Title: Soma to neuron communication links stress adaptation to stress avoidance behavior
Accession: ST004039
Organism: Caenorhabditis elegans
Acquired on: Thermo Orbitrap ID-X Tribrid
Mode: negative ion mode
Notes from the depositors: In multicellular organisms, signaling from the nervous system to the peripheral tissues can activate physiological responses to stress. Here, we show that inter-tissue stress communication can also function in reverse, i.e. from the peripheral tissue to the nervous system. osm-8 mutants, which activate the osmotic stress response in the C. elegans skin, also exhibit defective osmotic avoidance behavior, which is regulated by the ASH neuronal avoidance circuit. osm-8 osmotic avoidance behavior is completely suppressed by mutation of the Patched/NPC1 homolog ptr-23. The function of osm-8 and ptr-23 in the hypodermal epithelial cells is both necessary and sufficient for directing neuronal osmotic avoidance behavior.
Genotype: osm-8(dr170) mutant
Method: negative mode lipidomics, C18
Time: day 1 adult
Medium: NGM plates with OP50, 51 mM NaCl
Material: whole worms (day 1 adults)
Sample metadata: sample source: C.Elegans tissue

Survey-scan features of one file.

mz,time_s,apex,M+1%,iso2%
432.2315,1098,4.6e4,-,-
551.2707,1098,4.5e4,-,-
284.1220,1098,4.2e4,-,-
528.2294,1098,4.2e4,-,-
351.1444,1098,4.1e4,-,-
371.1340,1098,4.1e4,-,-
507.2808,1098,3.6e4,-,-
323.1497,1098,3.6e4,-,-
415.2696,1098,3.6e4,-,-
470.1875,1099,5.1e4,-,-
462.2423,1099,3.6e4,-,-
982.7162,1101,1.1e5,-,-
887.7214,1101,6.0e4,-,-
817.6182,1101,4.8e4,-,-
383.2071,1101,4.2e4,-,-
718.6114,1102,1.8e5,-,-
758.5780,1102,1.4e5,51,-
451.4516,1102,9.2e4,-,-
903.6878,1102,9.2e4,-,-
450.1975,1102,4.1e4,-,-
708.6139,1104,9.9e4,-,-
826.6322,1105,6.7e4,-,-
966.7515,1107,2.1e5,58,19
940.7359,1107,1.2e5,-,-
1016.7676,1107,8.0e4,-,-
258.0229,1108,3.5e4,-,-
771.4777,1111,9.9e4,81,-
463.2544,1111,4.4e4,-,-
545.2600,1111,4.0e4,-,-
786.6603,1113,1.5e5,-,-
806.6479,1113,1.4e5,-,-
731.5589,1113,5.8e4,-,-
355.1392,1113,5.2e4,-,-
300.1531,1113,4.4e4,-,-
547.3120,1113,4.1e4,-,-
499.2540,1113,3.7e4,-,-
339.2536,1113,3.5e4,-,-
707.5824,1114,2.1e5,40,-
824.6066,1114,1.8e5,-,-
986.7565,1114,1.1e5,-,-
515.2492,1114,5.1e4,-,-
399.2748,1114,4.0e4,-,-
397.2226,1114,3.9e4,-,-
403.2696,1114,3.8e4,-,-
415.3062,1114,3.7e4,-,-
265.1478,1114,3.5e4,-,-
299.0059,1116,7.7e4,-,-
992.7672,1116,7.0e4,56,-
313.0782,1119,1.1e5,-,-
685.6093,1119,1.0e5,-,-
954.7514,1121,2.3e5,69,-
715.6201,1121,8.6e4,-,-
806.6480,1124,2.2e5,-,-
786.6601,1124,1.7e5,68,-
538.3486,1124,3.7e4,-,-
1493.9472,1124,3.6e4,104,-
794.5962,1125,1.9e5,60,-
670.5904,1125,1.9e5,-,-
989.7745,1125,4.7e4,-,-
814.6317,1127,1.9e5,52,-
838.6744,1127,1.0e5,55,-
732.6269,1128,2.1e5,58,-
856.6321,1128,1.1e5,-,-
1006.7821,1128,8.2e4,51,-
1028.7671,1130,2.2e5,68,-
980.7669,1130,1.8e5,-,-
1002.7517,1130,1.0e5,-,-
759.4777,1130,8.5e4,85,-
968.7667,1131,1.8e5,-,-
695.5822,1131,8.1e4,-,-
665.5720,1133,1.9e5,43,-
465.4671,1133,1.8e5,30,-
1030.7816,1134,1.6e5,-,-
982.7735,1134,4.0e4,-,-
387.2746,1134,3.7e4,-,-
772.4856,1136,1.6e5,104,-
397.3318,1136,3.7e4,-,-
367.2485,1136,3.5e4,-,-
355.2486,1137,3.9e4,-,-
313.0782,1139,9.8e4,-,-
487.2907,1139,3.8e4,-,-
321.1917,1139,3.7e4,-,-
828.6475,1140,6.8e4,-,-
297.0960,1140,3.8e4,-,-
773.6614,1142,1.5e5,-,-
746.6426,1142,1.0e5,-,-
1004.7665,1142,5.7e4,-,-
385.2956,1142,3.5e4,-,-
485.2751,1142,3.5e4,-,-
1016.7670,1143,1.5e5,64,-
710.6646,1143,1.4e5,-,-
465.4671,1143,1.1e5,-,-
938.7566,1143,5.9e4,56,-
301.0926,1143,4.3e4,-,-
283.2739,1143,3.8e4,-,-
305.0228,1145,1.8e5,-,-
655.5877,1145,1.8e5,-,-
699.6250,1145,1.4e5,-,-
419.2382,1145,4.1e4,-,-
480.2079,1145,3.7e4,-,-
